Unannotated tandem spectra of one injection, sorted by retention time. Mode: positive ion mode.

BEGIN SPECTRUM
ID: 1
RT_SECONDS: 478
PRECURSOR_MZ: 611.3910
m/z	rel_int
611.3895	100.0
87.0439	29.1
608.9172	21.1
609.4102	11.2
229.1456	5.9
337.0985	5.3
203.1262	4.1
81.0300	3.9
200.1213	3.6
258.1567	3.1
267.1621	2.5
102.1004	2.4
195.1403	2.3
287.1774	2.3
END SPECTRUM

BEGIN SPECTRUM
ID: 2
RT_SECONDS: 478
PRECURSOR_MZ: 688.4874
m/z	rel_int
117.0921	100.0
186.1216	45.3
175.1316	44.3
233.1758	24.5
81.0307	21.1
244.1666	18.8
215.1436	18.1
293.2283	15.1
118.0895	14.1
313.1898	13.4
686.5295	12.8
88.0495	11.7
287.1872	11.4
302.1960	10.7
END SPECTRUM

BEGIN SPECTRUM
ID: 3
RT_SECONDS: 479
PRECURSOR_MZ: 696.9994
m/z	rel_int
117.0904	100.0
337.1076	98.8
175.1323	96.5
273.1848	68.3
694.6246	65.9
101.0672	43.5
282.1945	42.4
375.0439	42.4
563.3713	41.2
87.0439	37.6
464.8805	36.5
694.5072	36.5
215.1464	35.3
255.1619	32.9
END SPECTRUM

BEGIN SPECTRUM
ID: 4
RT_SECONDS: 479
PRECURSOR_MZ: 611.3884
m/z	rel_int
611.3879	100.0
608.9062	15.8
87.0443	13.3
609.4079	8.2
200.1216	7.5
229.1411	6.4
337.1052	4.7
233.1668	3.6
287.1879	3.6
258.1660	3.6
203.1334	3.2
588.3904	2.7
588.8812	2.5
316.7173	2.4
END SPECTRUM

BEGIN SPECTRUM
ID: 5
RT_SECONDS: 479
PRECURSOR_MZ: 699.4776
m/z	rel_int
699.4809	100.0
117.0892	7.5
696.9956	7.3
697.5081	6.9
337.1055	4.4
186.1281	3.5
244.1656	2.8
302.2039	2.7
175.1310	2.5
572.9138	2.3
331.7478	2.1
429.2899	2.1
561.4741	1.9
652.8038	1.9
END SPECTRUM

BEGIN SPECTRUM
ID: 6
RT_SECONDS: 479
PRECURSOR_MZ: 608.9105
m/z	rel_int
87.0445	100.0
608.9091	26.9
258.1652	14.5
203.1239	13.9
229.1462	11.9
314.8652	11.2
81.0303	10.4
200.1250	9.7
377.2505	7.7
588.3892	7.5
233.0600	7.3
322.2327	7.0
140.0830	6.6
605.6105	6.6
END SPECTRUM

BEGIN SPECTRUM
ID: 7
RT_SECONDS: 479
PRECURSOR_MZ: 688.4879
m/z	rel_int
117.0914	100.0
215.1454	57.2
233.1725	34.0
186.1252	33.5
175.1320	30.9
244.1694	18.3
302.2131	18.1
337.1043	17.0
291.2163	11.7
81.0350	10.6
157.1283	10.1
686.5179	10.1
331.7358	9.8
320.2392	9.6
END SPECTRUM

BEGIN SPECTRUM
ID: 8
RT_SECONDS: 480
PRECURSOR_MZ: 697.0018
m/z	rel_int
117.0896	100.0
696.9979	85.0
244.1677	46.9
175.1339	46.6
233.1799	18.0
694.5275	18.0
337.1110	16.3
291.2155	15.6
688.9924	14.3
313.2078	13.6
371.2337	13.3
533.5029	13.3
476.3408	12.2
215.1517	11.6
END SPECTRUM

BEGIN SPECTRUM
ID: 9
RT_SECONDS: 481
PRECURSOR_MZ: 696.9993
m/z	rel_int
697.0010	100.0
117.0917	68.1
215.1482	36.8
688.9916	30.0
175.1343	23.6
273.1850	22.9
186.1263	20.0
688.4866	17.1
244.1654	15.2
337.1059	14.8
679.4843	13.2
340.2375	11.9
502.3599	11.9
81.0205	11.6
END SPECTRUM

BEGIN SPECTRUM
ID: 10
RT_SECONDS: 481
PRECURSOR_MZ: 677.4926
m/z	rel_int
365.1342	100.0
337.1017	32.3
117.0903	27.0
175.1336	15.1
338.1017	12.8
204.1531	12.1
118.0949	9.3
233.1826	7.1
366.1368	6.8
339.1068	4.5
87.0462	3.8
140.0696	3.7
673.9362	3.6
175.0975	3.5
END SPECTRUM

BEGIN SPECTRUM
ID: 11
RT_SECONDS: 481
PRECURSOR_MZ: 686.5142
m/z	rel_int
117.0908	100.0
186.1275	17.2
447.2913	17.2
244.1706	16.5
157.1049	15.3
175.1283	14.5
255.1621	14.5
215.1489	13.8
233.1753	13.3
333.2129	10.6
131.0310	10.3
273.1851	10.3
291.2143	10.1
101.0983	9.9
END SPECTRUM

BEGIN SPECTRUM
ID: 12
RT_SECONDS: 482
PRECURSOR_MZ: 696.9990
m/z	rel_int
696.9943	100.0
175.1341	64.6
117.0897	59.1
244.1636	55.5
273.1912	42.3
688.9815	38.6
695.0354	33.2
291.2168	28.2
99.0776	26.4
233.1813	25.0
630.2982	22.7
558.0513	20.9
215.1458	19.5
447.2890	16.8
END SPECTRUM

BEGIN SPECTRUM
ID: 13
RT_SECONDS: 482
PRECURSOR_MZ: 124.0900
m/z	rel_int
124.0860	100.0
82.0706	5.4
84.0415	4.5
83.0600	4.4
115.9616	2.5
116.9745	2.5
END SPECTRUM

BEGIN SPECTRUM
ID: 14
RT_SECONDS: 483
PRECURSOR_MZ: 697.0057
m/z	rel_int
175.1320	100.0
273.1855	97.7
233.1747	88.2
117.0899	52.0
303.2228	45.7
244.1690	44.1
215.1389	42.5
688.4885	42.5
309.2211	39.4
389.2598	37.8
688.9972	33.9
690.5013	28.3
346.9992	27.6
679.4643	26.8
END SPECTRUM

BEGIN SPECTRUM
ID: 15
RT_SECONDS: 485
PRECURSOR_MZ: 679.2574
m/z	rel_int
365.1365	100.0
337.1030	56.9
338.1075	15.0
366.1398	14.4
677.4033	9.4
367.1410	8.9
204.1593	8.2
117.0889	8.0
175.1365	7.6
322.7325	4.1
101.0895	3.9
612.3893	3.6
653.4520	3.3
87.0423	3.2
END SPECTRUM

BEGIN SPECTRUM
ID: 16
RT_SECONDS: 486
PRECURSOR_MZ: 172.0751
m/z	rel_int
130.0615	100.0
172.0748	22.5
170.1516	5.1
113.0333	4.9
END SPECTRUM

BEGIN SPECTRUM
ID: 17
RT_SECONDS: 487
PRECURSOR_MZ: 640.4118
m/z	rel_int
640.4102	100.0
638.4427	15.2
637.9361	15.0
229.1450	5.8
200.1239	5.7
617.4175	5.1
117.0883	4.5
145.0868	3.8
258.1616	3.6
638.3653	3.6
316.2036	3.5
261.1685	2.9
633.6649	2.9
81.0300	2.8
END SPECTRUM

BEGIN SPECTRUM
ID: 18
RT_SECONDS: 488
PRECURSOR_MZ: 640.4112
m/z	rel_int
640.4106	100.0
87.0449	18.2
637.9398	15.9
638.4294	12.0
258.1673	4.3
229.1462	3.9
618.9089	3.0
337.1021	2.9
637.5064	2.5
200.1175	2.4
81.0310	2.2
617.9145	2.2
261.1671	2.2
517.8888	2.1
END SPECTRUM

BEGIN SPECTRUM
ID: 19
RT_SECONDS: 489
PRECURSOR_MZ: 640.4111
m/z	rel_int
640.4095	100.0
87.0442	20.9
638.4365	18.2
637.9362	11.4
145.0874	6.0
200.1242	5.6
229.1402	4.3
203.1248	3.5
617.8990	3.2
316.7019	3.2
320.2143	2.8
618.4150	2.7
81.0287	2.6
325.7003	2.3
END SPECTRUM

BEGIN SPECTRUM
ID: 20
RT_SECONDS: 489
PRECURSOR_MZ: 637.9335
m/z	rel_int
87.0431	100.0
637.9360	93.1
200.1228	22.8
635.9467	19.9
287.1776	19.4
617.4156	18.8
203.1296	16.2
635.1583	14.1
258.1624	13.0
229.1482	11.9
287.1393	10.3
225.1597	10.1
194.1046	9.0
229.1329	9.0
END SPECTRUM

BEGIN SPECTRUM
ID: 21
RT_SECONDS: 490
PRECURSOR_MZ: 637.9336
m/z	rel_int
87.0430	100.0
637.9333	77.0
229.1466	31.3
258.1670	18.6
203.1216	17.4
283.2689	14.5
617.9086	14.5
533.3172	12.1
635.1434	10.9
635.4544	10.6
417.2463	10.3
157.1258	10.0
395.2692	10.0
99.0742	9.7
END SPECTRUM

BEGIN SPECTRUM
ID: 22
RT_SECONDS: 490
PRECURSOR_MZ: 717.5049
m/z	rel_int
117.0918	100.0
186.1225	39.9
175.1332	35.1
81.0314	30.0
244.1631	28.2
233.1749	24.3
215.1450	18.9
204.1547	14.1
677.4435	13.8
157.1212	13.5
273.1923	13.5
642.9495	13.2
251.1797	12.3
264.1365	11.4
END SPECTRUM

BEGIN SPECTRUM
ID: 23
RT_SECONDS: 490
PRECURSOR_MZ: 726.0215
m/z	rel_int
726.0281	100.0
117.0889	96.1
723.6028	78.2
175.1322	63.2
233.1734	34.6
157.1209	27.8
204.1566	26.5
717.4944	26.5
718.5185	26.5
483.3521	24.4
101.0959	23.9
371.2471	23.5
621.4271	22.6
723.5411	20.5
END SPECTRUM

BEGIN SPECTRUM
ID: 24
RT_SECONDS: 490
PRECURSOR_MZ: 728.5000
m/z	rel_int
728.4989	100.0
726.0259	12.5
175.1337	9.3
726.5159	7.0
117.0903	6.4
233.1739	5.8
215.1448	4.9
717.5248	3.9
101.0948	3.7
447.2953	3.4
186.1082	3.2
337.1053	3.2
235.1603	3.1
87.0468	3.1
END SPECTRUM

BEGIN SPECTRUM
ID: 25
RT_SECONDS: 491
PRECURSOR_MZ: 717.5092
m/z	rel_int
117.0906	100.0
186.1243	89.2
233.1776	38.0
175.1327	37.0
244.1682	34.4
291.2150	23.9
302.2107	23.6
337.1102	22.6
273.1912	22.1
621.4180	14.6
270.7148	13.9
313.2128	13.6
371.2409	12.3
389.2458	11.8
END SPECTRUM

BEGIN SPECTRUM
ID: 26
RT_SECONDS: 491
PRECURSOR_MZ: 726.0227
m/z	rel_int
726.0236	100.0
117.0897	79.7
723.5987	53.0
717.5078	43.2
175.1326	40.6
337.1030	27.4
233.1727	25.7
115.0768	23.0
216.1592	22.6
99.0799	21.3
108.0852	20.6
158.1268	19.3
262.2017	19.3
186.1243	17.6
END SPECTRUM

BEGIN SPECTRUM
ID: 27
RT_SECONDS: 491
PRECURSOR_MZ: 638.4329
m/z	rel_int
87.0421	100.0
638.4327	100.0
200.1200	83.4
81.0308	81.7
617.9064	34.8
636.1519	34.8
204.9784	33.9
229.1416	33.0
372.2466	31.3
603.4202	31.3
215.1474	28.7
635.4631	28.7
254.9279	27.8
619.9235	27.0
END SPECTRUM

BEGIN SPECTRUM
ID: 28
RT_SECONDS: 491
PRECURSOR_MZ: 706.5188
m/z	rel_int
365.1363	100.0
117.0912	74.7
175.1331	36.0
233.1752	22.8
366.1397	14.7
204.1512	13.2
703.6323	9.5
337.1052	7.6
698.9777	6.8
349.2622	6.4
253.1810	5.9
295.1411	5.7
704.1411	5.7
99.0847	5.6
END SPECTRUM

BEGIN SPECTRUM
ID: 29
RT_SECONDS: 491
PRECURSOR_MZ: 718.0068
m/z	rel_int
117.0907	100.0
175.1337	32.9
233.1763	30.4
244.1667	30.4
215.1486	28.8
81.0325	28.3
186.1246	20.7
115.0795	15.8
331.2492	14.9
487.3204	14.4
349.2672	14.1
101.0950	13.9
155.1382	12.0
157.1239	12.0
END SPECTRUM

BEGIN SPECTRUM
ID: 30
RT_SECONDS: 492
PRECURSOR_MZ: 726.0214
m/z	rel_int
117.0898	100.0
726.0162	75.1
175.1322	64.2
99.0801	51.1
233.1755	43.1
273.1902	30.7
118.0958	29.4
723.6022	24.9
337.1030	22.4
81.0313	22.0
244.1804	20.1
186.1213	19.5
157.1220	19.2
640.4200	17.6
END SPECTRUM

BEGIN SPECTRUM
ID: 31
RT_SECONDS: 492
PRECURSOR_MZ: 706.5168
m/z	rel_int
175.1339	100.0
365.1285	75.0
233.1727	63.4
117.0915	56.1
703.6224	43.3
204.1510	23.5
704.6403	17.7
291.2220	17.4
118.0950	15.9
385.3289	15.6
173.1169	13.7
366.1436	13.4
218.1513	13.1
316.1689	11.0
END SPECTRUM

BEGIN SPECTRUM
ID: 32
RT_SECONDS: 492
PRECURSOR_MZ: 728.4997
m/z	rel_int
728.4983	100.0
726.0209	15.1
726.5182	11.6
175.1317	9.5
117.0915	8.2
233.1771	6.1
215.1452	4.6
273.1859	4.6
725.4996	3.7
186.1230	3.7
115.0743	3.6
244.1681	3.0
725.8240	2.7
101.0947	2.3
END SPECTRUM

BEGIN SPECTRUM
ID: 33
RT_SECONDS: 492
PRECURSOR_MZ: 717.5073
m/z	rel_int
117.0901	100.0
215.1434	26.8
175.1295	25.6
81.0323	24.0
244.1611	21.4
273.1868	19.7
186.1286	18.5
115.0836	10.3
157.1019	9.4
291.2156	8.7
331.2297	8.7
313.2013	7.7
228.8140	7.1
233.1764	7.0
END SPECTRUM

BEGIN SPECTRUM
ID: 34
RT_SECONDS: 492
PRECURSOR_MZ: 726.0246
m/z	rel_int
726.0187	100.0
117.0897	78.1
175.1340	49.2
233.1739	45.3
108.0856	25.2
718.0009	21.0
337.1009	20.4
311.2197	19.8
118.0991	14.9
277.8938	14.9
685.4442	14.6
117.0499	12.8
723.5673	11.2
83.0910	10.6
END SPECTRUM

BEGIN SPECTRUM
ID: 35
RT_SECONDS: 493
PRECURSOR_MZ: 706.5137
m/z	rel_int
365.1374	100.0
117.0913	84.3
175.1310	43.0
233.1746	30.0
366.1393	29.7
291.2140	21.1
704.6431	18.4
195.1473	17.6
204.1530	17.3
176.1354	14.9
294.1944	13.0
88.0495	11.9
703.6167	11.1
349.2612	10.8
END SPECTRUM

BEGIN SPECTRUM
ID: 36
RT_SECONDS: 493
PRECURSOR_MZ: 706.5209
m/z	rel_int
365.1356	100.0
117.0893	45.2
166.1277	37.0
233.1745	34.2
175.1343	29.3
204.1529	23.9
291.2215	23.4
115.0760	22.4
108.0852	17.5
703.6487	17.5
349.2584	13.9
99.0801	11.1
535.5446	10.8
205.1537	10.3
END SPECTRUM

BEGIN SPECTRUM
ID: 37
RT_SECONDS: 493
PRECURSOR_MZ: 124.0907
m/z	rel_int
116.9676	100.0
83.0605	53.8
107.0616	40.4
115.9589	30.8
END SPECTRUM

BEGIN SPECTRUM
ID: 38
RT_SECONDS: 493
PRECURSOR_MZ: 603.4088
m/z	rel_int
603.4087	100.0
337.1057	22.6
99.0784	20.8
365.1393	14.1
600.4504	12.9
175.1306	12.6
556.2318	12.3
87.0455	12.0
157.1232	12.0
284.8083	11.4
200.1075	10.0
342.7473	9.4
215.1554	8.8
101.0613	8.5
END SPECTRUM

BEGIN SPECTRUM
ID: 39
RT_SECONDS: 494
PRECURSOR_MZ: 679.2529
m/z	rel_int
365.1390	100.0
337.1035	49.6
366.1423	37.3
677.4100	18.2
338.1058	7.2
645.6509	6.5
381.3779	3.3
END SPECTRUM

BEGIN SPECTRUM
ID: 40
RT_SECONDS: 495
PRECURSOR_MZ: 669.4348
m/z	rel_int
669.4308	100.0
87.0448	43.0
667.4620	13.7
214.1389	10.7
666.9556	10.5
229.1456	9.8
311.2898	9.4
656.6289	8.9
221.1398	8.6
234.1797	8.0
145.0909	7.3
371.2072	7.0
604.7825	7.0
667.2903	7.0
END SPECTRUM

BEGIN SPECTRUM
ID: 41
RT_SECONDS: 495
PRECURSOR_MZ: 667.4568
m/z	rel_int
87.0439	100.0
667.4478	86.9
203.1279	64.5
570.0453	38.3
312.2950	37.4
631.3964	35.5
588.5555	34.6
229.1460	30.8
447.3029	30.8
458.2775	29.9
283.2632	29.0
175.0372	28.0
256.1303	28.0
545.3497	28.0
END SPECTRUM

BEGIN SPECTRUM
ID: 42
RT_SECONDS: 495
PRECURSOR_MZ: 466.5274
m/z	rel_int
242.2973	100.0
80.9464	97.5
126.0199	82.0
86.1048	76.9
286.8069	71.8
190.0118	66.7
85.1018	64.1
151.0757	64.1
282.8165	64.1
341.2892	64.1
400.3190	64.1
296.2522	61.6
457.0221	61.6
233.0723	59.0
END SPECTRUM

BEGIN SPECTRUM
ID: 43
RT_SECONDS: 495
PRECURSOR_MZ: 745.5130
m/z	rel_int
743.1997	100.0
745.5204	100.0
99.0835	52.8
409.2740	52.2
743.5226	43.6
743.8336	42.3
247.8363	39.9
215.1461	31.9
101.0977	28.8
337.1005	28.2
311.2241	27.0
737.5243	27.0
712.0528	25.8
244.1635	25.2
END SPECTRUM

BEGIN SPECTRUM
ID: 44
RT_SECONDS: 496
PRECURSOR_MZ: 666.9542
m/z	rel_int
87.0448	100.0
666.9557	94.2
258.1675	41.5
175.1309	27.5
399.2364	19.8
261.1718	19.4
200.1268	19.0
203.1249	17.4
215.1520	16.3
557.8868	14.3
342.7560	13.6
375.9511	13.6
465.2924	13.6
81.0325	13.2
END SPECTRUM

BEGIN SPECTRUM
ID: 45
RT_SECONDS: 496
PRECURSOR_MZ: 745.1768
m/z	rel_int
745.1720	100.0
117.0889	47.7
621.4250	40.6
743.5286	40.6
737.5139	36.0
305.8769	32.7
267.1935	26.6
738.5345	26.6
742.5857	24.3
184.8891	23.8
99.0806	22.9
409.2595	21.5
87.0494	21.0
186.1272	21.0
END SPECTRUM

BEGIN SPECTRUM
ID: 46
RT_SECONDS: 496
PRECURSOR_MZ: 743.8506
m/z	rel_int
351.2272	100.0
108.0869	83.2
525.3439	79.8
117.0910	77.5
467.3119	73.0
273.1697	64.1
293.2060	64.1
737.4980	58.4
291.2095	52.8
465.2800	51.7
612.4221	51.7
741.5228	50.6
233.1763	49.4
464.8299	47.2
END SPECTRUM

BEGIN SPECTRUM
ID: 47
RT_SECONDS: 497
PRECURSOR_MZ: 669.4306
m/z	rel_int
669.4308	100.0
666.9570	24.6
87.0441	18.0
667.4534	16.6
200.1257	7.0
229.1409	6.9
203.1287	3.5
255.1529	2.3
258.1684	2.2
337.1077	2.2
603.4017	2.0
573.3530	2.0
99.0795	1.9
345.2291	1.8
END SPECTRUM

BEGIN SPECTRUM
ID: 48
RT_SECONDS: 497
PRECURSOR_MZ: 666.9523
m/z	rel_int
666.9525	100.0
87.0428	58.4
664.4694	25.4
117.0929	18.6
203.1280	18.4
200.1203	17.4
88.0491	16.4
261.1651	10.8
664.6956	10.8
157.1275	10.6
302.7125	10.6
531.6984	10.1
337.1072	9.8
108.0860	9.6
END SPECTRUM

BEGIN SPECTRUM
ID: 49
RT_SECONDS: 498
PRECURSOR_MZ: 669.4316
m/z	rel_int
669.4335	100.0
666.9536	35.4
667.4600	20.8
87.0439	20.2
200.1237	5.1
203.1281	4.5
145.0830	3.8
287.1878	3.2
666.8932	2.9
258.1615	2.6
359.2057	2.5
646.9484	2.5
229.1443	2.4
175.1332	2.0
END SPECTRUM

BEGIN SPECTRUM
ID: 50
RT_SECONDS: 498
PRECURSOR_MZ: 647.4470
m/z	rel_int
337.1045	100.0
87.0438	33.0
338.1048	12.6
117.0902	10.2
365.1359	9.0
175.1341	8.0
247.1737	7.6
647.4482	6.3
101.0934	5.9
218.1548	4.1
505.3778	4.1
203.1296	3.7
99.0807	3.5
115.0736	3.4
END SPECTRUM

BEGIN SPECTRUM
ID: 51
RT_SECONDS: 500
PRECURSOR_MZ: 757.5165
m/z	rel_int
757.5206	100.0
365.1343	22.4
755.5378	15.1
184.0752	13.0
755.0430	11.3
215.1476	8.2
366.1304	4.3
754.5128	3.6
337.1043	3.0
355.2743	3.0
182.9364	2.9
186.0800	2.8
175.1367	2.7
317.7109	2.3
END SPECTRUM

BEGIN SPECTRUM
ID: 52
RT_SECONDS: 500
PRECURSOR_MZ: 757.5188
m/z	rel_int
757.5192	100.0
755.5465	11.7
755.0533	7.7
175.1365	6.8
117.0929	6.2
365.1350	6.0
184.0737	5.7
186.1217	3.5
746.5335	2.8
737.4763	2.6
738.0785	2.5
747.0397	2.5
233.1719	2.4
313.1964	2.3
END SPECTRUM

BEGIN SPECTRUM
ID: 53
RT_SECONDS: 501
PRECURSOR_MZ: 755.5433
m/z	rel_int
365.1358	100.0
755.5463	78.2
117.0909	39.1
302.2095	37.2
175.1298	35.7
737.5217	25.1
99.0799	22.7
184.0739	21.7
210.8576	20.3
329.1841	19.8
291.2112	18.4
712.9456	18.4
371.2575	16.9
679.4659	16.9
END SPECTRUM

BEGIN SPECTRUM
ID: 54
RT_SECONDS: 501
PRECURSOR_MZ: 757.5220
m/z	rel_int
757.5236	100.0
755.0411	14.1
755.5452	8.2
365.1409	5.5
215.1431	5.0
184.0735	4.9
117.0920	3.5
302.2120	3.0
746.5331	2.4
747.0376	2.0
737.4940	1.9
750.6292	1.8
754.9641	1.8
754.5210	1.6
END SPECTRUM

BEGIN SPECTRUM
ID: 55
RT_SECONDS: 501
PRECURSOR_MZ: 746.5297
m/z	rel_int
744.8419	100.0
117.0911	86.4
175.1346	30.0
233.1725	29.2
737.5109	25.3
186.1271	21.2
81.0304	18.2
215.1443	14.7
743.2015	13.4
743.5254	13.3
447.2865	13.0
744.4865	12.2
505.3402	11.7
744.1925	10.4
END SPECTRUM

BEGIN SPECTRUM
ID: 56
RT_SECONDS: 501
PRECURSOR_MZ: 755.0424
m/z	rel_int
755.0405	100.0
365.1325	27.0
233.1747	24.6
753.0730	21.4
175.1308	20.5
117.0881	15.7
679.4461	14.9
302.2072	14.6
337.0986	13.2
273.1665	13.0
81.0342	12.7
273.6972	12.2
738.5099	11.4
184.0746	11.1
END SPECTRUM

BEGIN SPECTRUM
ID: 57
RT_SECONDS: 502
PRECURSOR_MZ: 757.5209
m/z	rel_int
757.5212	100.0
755.5484	18.0
755.0406	13.5
184.0745	5.1
117.0921	5.0
175.1305	3.6
233.1694	3.3
244.1677	3.3
302.2106	2.5
746.5314	2.1
186.1226	2.1
157.1212	1.9
215.1447	1.7
365.1250	1.6
END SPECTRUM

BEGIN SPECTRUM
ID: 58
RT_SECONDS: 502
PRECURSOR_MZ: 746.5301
m/z	rel_int
744.8471	100.0
117.0909	97.8
215.1445	40.9
233.1759	35.6
175.1310	30.5
244.1662	23.0
743.5311	22.4
743.8627	18.4
743.1830	16.6
302.7056	16.4
331.2242	14.1
186.1183	13.9
81.0348	12.8
349.2690	12.8
END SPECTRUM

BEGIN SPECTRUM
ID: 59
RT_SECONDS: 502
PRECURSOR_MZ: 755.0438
m/z	rel_int
755.0443	100.0
117.0887	91.1
273.1884	68.7
175.1355	59.3
184.0736	56.1
365.1249	39.0
747.0325	28.5
291.2137	25.2
331.2301	21.9
447.2871	21.1
118.0914	20.7
360.2511	19.5
752.4664	16.7
737.4962	15.9
END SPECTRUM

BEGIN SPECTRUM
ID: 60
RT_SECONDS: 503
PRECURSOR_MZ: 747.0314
m/z	rel_int
745.1780	100.0
744.8444	77.3
117.0905	61.0
745.5137	58.7
186.1236	29.8
244.1658	19.8
175.1328	18.0
215.1459	13.6
233.1751	13.3
743.8647	12.2
273.1867	9.2
115.0744	8.5
743.5212	7.8
331.2105	7.7
END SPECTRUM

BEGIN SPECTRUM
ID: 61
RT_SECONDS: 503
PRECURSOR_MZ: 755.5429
m/z	rel_int
117.0886	100.0
755.5476	94.6
273.1888	49.3
184.0752	38.4
746.5368	31.9
233.1739	27.9
244.1632	26.8
215.1465	24.3
365.1363	23.9
563.3641	23.6
175.1330	20.7
389.2514	17.8
81.0322	17.0
720.0833	17.0
END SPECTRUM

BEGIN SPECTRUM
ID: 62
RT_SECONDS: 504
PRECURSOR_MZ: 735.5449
m/z	rel_int
117.0907	100.0
175.1319	53.6
233.1725	44.1
733.5518	33.8
291.2130	28.3
204.1529	24.3
101.0950	22.9
99.0788	16.7
157.1216	16.7
583.4102	13.7
409.2666	13.5
496.3291	12.6
380.2504	11.6
166.1296	10.4
END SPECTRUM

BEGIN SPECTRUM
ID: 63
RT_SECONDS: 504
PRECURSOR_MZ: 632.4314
m/z	rel_int
632.4329	100.0
157.1235	16.7
629.9485	12.2
200.1228	11.2
294.2104	8.8
495.1151	8.6
430.2834	8.4
264.1819	8.0
147.0525	7.4
83.0870	7.2
193.1310	6.6
363.2480	6.6
386.7567	6.6
157.1070	6.0
END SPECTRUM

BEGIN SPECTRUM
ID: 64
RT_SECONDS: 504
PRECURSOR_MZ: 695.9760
m/z	rel_int
695.9710	100.0
87.0454	70.4
337.1105	33.1
658.7018	23.1
203.1284	21.9
229.1440	20.7
208.9190	18.9
675.9177	18.9
160.1378	17.7
654.7299	17.7
314.2239	17.2
360.3209	17.2
177.0468	16.6
348.8002	16.6
END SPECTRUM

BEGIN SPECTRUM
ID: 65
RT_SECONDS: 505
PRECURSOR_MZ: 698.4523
m/z	rel_int
698.4521	100.0
695.9778	24.5
696.4767	20.4
87.0435	18.0
229.1430	8.1
81.0318	4.8
200.1205	4.4
337.1041	4.4
675.4459	3.6
258.1684	3.4
661.4523	2.5
451.2856	2.4
287.1854	2.2
244.1697	2.1
END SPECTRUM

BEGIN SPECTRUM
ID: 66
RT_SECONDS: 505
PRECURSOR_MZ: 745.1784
m/z	rel_int
745.1791	100.0
117.0924	29.5
175.1322	25.6
743.5197	23.5
273.1898	15.8
244.1704	13.1
87.0437	11.1
215.1465	11.1
186.1238	9.5
233.1754	9.5
176.1358	9.3
621.4149	9.2
159.1377	9.0
743.1891	8.6
END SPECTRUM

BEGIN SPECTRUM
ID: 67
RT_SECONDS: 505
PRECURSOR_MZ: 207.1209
m/z	rel_int
207.1222	100.0
165.1122	87.5
148.0877	61.6
166.0981	32.0
124.0844	12.4
83.0565	12.1
149.0890	11.1
167.0985	9.2
198.0842	6.3
125.0715	3.5
END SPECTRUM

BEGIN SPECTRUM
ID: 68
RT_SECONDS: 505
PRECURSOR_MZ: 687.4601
m/z	rel_int
87.0434	100.0
81.0308	19.0
258.1861	12.5
175.1372	10.9
229.1396	10.7
683.9399	9.5
117.0891	9.1
157.1208	8.9
261.1711	8.9
319.2077	8.5
203.1321	7.9
661.4891	6.9
186.1216	6.7
193.7680	6.5
END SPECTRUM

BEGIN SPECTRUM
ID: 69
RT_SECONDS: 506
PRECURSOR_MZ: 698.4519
m/z	rel_int
698.4517	100.0
695.9719	24.2
696.4801	19.2
87.0437	18.0
229.1404	6.3
203.1293	3.5
337.1096	3.0
200.1230	2.4
117.0892	2.3
261.1727	2.1
676.4658	2.0
204.1315	1.9
341.1924	1.9
258.1609	1.8
END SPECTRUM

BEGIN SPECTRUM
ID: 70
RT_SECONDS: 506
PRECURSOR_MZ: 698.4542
m/z	rel_int
698.4512	100.0
695.9750	32.3
87.0442	21.2
696.4771	16.2
229.1428	6.0
203.1275	4.1
200.1211	3.3
258.1608	3.3
117.0961	2.2
694.9876	2.1
287.1824	1.8
675.9544	1.8
337.1035	1.6
255.1600	1.5
END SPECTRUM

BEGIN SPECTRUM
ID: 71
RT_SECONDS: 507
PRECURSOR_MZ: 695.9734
m/z	rel_int
87.0447	100.0
695.9760	92.1
693.5047	21.0
258.1647	18.5
200.1213	15.4
229.1416	13.8
117.0900	13.2
675.9550	12.5
694.0081	12.0
81.0303	11.2
88.0460	8.7
337.0989	8.5
675.5092	7.9
203.1287	7.2
END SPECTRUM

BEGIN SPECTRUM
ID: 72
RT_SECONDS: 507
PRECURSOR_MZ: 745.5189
m/z	rel_int
745.5184	100.0
117.0908	38.7
175.1330	30.2
215.1450	24.4
743.1896	23.0
743.5239	18.1
244.1619	17.5
738.5002	17.2
337.1052	15.5
737.5273	15.5
233.1726	15.2
563.3825	14.7
389.2516	14.4
487.3209	13.7
END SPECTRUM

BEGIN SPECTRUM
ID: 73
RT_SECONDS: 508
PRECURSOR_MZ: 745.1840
m/z	rel_int
745.1792	100.0
117.0893	18.0
743.1944	13.7
743.5347	13.6
99.0807	10.3
363.9095	9.8
737.5125	9.8
742.5024	8.1
215.1434	8.1
525.3527	8.1
233.1715	8.0
175.1311	7.0
244.1672	6.2
447.2963	6.1
END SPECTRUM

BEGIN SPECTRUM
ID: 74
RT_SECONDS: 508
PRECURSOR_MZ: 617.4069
m/z	rel_int
617.4094	100.0
157.1230	12.3
615.4241	11.2
615.5890	10.4
337.1075	10.3
206.1395	9.0
614.9257	8.9
175.1320	6.6
87.0392	6.3
117.0906	5.6
264.1775	5.4
177.1198	5.2
99.0796	4.8
614.4142	4.1
END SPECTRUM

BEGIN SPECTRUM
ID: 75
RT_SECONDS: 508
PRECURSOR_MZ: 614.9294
m/z	rel_int
206.1422	100.0
337.1031	95.8
81.0305	85.4
99.0815	82.3
614.9279	82.3
612.4594	78.1
611.3884	60.4
611.8944	59.4
572.2592	52.1
612.4003	45.8
184.8969	42.7
247.8191	40.6
415.2737	40.6
613.3159	37.5
END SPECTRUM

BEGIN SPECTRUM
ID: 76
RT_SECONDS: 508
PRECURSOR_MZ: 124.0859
m/z	rel_int
124.0860	100.0
83.0588	2.1
115.9642	1.8
END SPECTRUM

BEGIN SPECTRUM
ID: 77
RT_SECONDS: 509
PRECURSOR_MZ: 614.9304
m/z	rel_int
611.8962	100.0
612.3972	95.8
157.1224	83.1
594.9141	79.6
99.0783	62.7
87.0381	58.5
329.2086	49.1
177.1162	43.2
611.3801	36.5
337.1024	35.6
235.1624	34.7
273.1823	30.5
507.8373	30.5
233.1761	29.7
END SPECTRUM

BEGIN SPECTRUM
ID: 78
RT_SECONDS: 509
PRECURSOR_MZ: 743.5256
m/z	rel_int
743.5301	100.0
737.4833	68.1
99.0798	52.1
447.2955	52.1
525.3542	49.6
157.1212	49.2
621.4178	49.2
175.1373	42.0
679.4664	42.0
438.2902	34.4
306.2039	34.0
244.1629	33.6
737.5221	32.8
389.2444	30.7
END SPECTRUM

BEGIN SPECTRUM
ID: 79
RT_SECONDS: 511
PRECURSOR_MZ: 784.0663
m/z	rel_int
784.0664	100.0
117.0909	68.2
184.0730	46.4
233.1724	35.4
186.1229	27.9
781.5834	24.7
337.1064	22.4
175.1317	21.4
81.0299	20.8
505.3468	16.9
775.5432	14.9
445.2326	14.6
215.1546	13.6
244.1583	12.3
END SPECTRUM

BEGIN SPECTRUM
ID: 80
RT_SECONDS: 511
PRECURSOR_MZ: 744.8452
m/z	rel_int
744.8410	100.0
743.2026	18.5
737.5075	15.3
742.4897	15.1
117.0900	11.6
741.9769	10.6
438.2874	10.4
115.0738	8.4
175.1329	8.1
81.0320	8.0
101.0916	7.6
409.2800	7.6
738.5284	7.0
525.3639	6.9
END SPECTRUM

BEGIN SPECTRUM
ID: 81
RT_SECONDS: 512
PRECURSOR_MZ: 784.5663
m/z	rel_int
784.5710	100.0
117.0915	37.9
184.0740	24.8
291.2206	20.0
175.1295	16.6
87.0417	13.6
783.0184	13.1
781.5603	12.9
81.0313	11.7
395.7387	11.3
233.1741	10.3
782.0909	10.3
244.1631	9.9
273.1862	9.9
END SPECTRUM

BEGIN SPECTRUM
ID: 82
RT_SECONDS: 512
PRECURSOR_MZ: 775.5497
m/z	rel_int
117.0907	100.0
175.1346	61.9
244.1654	39.3
215.1460	37.4
233.1779	35.2
291.2194	23.1
255.1597	22.9
186.1238	15.2
118.0972	13.6
101.0986	13.3
81.0309	13.1
505.3262	12.1
360.2555	11.7
353.7350	11.4
END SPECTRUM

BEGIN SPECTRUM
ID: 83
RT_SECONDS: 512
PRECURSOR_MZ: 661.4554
m/z	rel_int
661.4487	100.0
659.4636	13.4
87.0431	12.6
206.1368	12.6
117.0900	10.8
175.1315	9.4
658.9734	8.9
176.1460	6.2
496.2879	6.1
157.1219	5.7
175.1108	5.7
261.1662	5.7
338.1074	4.8
221.0067	4.6
END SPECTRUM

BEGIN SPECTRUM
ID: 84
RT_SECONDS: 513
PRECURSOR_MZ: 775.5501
m/z	rel_int
117.0906	100.0
175.1321	86.2
215.1432	34.9
244.1655	34.2
186.1245	33.7
233.1745	21.3
291.2137	21.2
273.1878	14.5
115.0762	11.0
81.0311	10.7
337.0989	10.3
349.2559	9.5
118.0933	9.4
313.2027	9.3
END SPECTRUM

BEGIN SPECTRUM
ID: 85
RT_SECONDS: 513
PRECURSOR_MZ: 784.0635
m/z	rel_int
784.0622	100.0
117.0920	25.2
175.1301	24.1
273.1756	13.2
781.5776	12.9
365.1382	12.5
184.0740	12.4
233.1717	10.3
776.0547	9.7
737.4994	9.6
447.2882	9.2
186.1198	7.9
291.2289	7.5
679.4530	6.3
END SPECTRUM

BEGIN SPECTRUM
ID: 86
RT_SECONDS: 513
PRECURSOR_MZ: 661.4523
m/z	rel_int
661.4521	100.0
658.9651	8.4
87.0437	8.3
81.0308	5.1
206.1329	5.0
659.4925	5.0
117.0924	4.4
215.1654	4.0
564.5079	3.9
654.5292	3.9
157.1178	3.7
342.2097	3.6
344.9065	3.4
583.8985	3.1
END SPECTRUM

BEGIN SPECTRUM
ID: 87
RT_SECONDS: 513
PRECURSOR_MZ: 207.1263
m/z	rel_int
207.1242	100.0
165.1136	83.1
148.0878	20.7
124.0853	17.3
166.0982	10.1
83.0597	6.8
84.0456	2.6
END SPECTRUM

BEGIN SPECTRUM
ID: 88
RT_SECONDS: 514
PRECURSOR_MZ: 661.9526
m/z	rel_int
661.9518	100.0
99.0799	14.3
157.1200	8.0
206.1381	7.5
659.4672	7.5
658.9617	6.9
214.1403	5.5
496.2733	5.5
337.0991	5.2
284.8135	4.8
658.5135	4.8
659.9697	4.7
307.7042	4.3
321.2262	4.3
END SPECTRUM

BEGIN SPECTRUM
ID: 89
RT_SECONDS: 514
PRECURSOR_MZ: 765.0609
m/z	rel_int
175.1333	100.0
117.0902	74.2
204.1517	48.6
233.1746	39.6
744.8597	18.4
101.0721	17.1
337.0990	14.3
146.1140	14.1
291.2181	14.1
728.4845	13.0
183.8905	12.5
350.2644	12.5
262.1966	12.3
233.1504	11.5
END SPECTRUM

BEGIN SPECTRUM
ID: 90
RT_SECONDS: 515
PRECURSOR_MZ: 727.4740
m/z	rel_int
727.4733	100.0
724.9962	27.7
725.4946	25.8
87.0441	17.7
117.0907	11.6
175.1321	7.5
99.0799	6.8
233.1742	6.2
229.1419	5.0
81.0306	4.4
200.1209	4.4
101.0957	3.9
157.1237	3.8
244.1649	3.5
END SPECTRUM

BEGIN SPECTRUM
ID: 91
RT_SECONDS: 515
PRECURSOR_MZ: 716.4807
m/z	rel_int
87.0431	100.0
203.1262	27.6
200.1204	19.7
229.1385	15.2
117.0927	12.0
261.1724	12.0
233.1733	11.5
186.1244	9.6
175.1324	9.0
316.2078	7.5
258.1642	7.3
145.0916	7.2
313.6957	6.6
417.2482	6.6
END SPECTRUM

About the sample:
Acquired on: maXis
Run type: blank
Data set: Danone fermentation study
